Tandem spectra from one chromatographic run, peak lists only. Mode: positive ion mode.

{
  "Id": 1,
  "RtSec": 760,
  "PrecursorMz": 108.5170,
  "peak_mz": [77.994,87.003,96.008,97.006,105.015],
  "rel_int": [18,100,70,8,34]
}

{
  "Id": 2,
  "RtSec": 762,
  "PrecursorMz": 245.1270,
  "peak_mz": [84.961,98.062,112.023,120.080,121.082,124.081,125.070,154.067,155.085,171.124,177.958,197.159,198.999,203.010,204.055,204.987,211.149,217.131,239.929,245.123],
  "rel_int": [8,28,11,69,11,13,23,57,6,12,11,8,11,10,7,10,11,19,9,100]
}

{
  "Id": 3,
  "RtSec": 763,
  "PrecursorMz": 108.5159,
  "peak_mz": [87.004,95.991,96.009,104.017,105.014],
  "rel_int": [100,13,76,15,15]
}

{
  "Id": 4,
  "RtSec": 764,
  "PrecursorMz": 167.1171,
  "peak_mz": [84.959,85.074,97.023,102.973,103.975,111.039,115.005,119.958,120.070,120.985,124.081,125.984,139.122,140.089,141.102,143.995,148.060,149.012,154.062,154.971,156.953,167.121],
  "rel_int": [95,8,12,9,10,8,10,8,10,7,22,27,31,10,19,25,10,8,13,9,7,100]
}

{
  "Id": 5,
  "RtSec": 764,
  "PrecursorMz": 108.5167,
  "peak_mz": [77.997,82.062,87.004,88.904,90.017,96.008,100.940,104.013,105.013],
  "rel_int": [18,17,71,7,18,100,15,22,20]
}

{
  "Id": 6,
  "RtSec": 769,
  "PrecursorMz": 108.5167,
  "peak_mz": [86.005,87.004,95.008,96.008,99.952],
  "rel_int": [6,84,13,100,12]
}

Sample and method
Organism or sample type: Escherichia coli
Instrument: maXis 4G
Study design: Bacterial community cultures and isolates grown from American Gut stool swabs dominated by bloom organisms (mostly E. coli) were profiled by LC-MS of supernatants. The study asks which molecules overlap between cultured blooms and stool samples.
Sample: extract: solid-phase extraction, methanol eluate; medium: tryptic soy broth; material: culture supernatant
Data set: AMG Bloom Attack
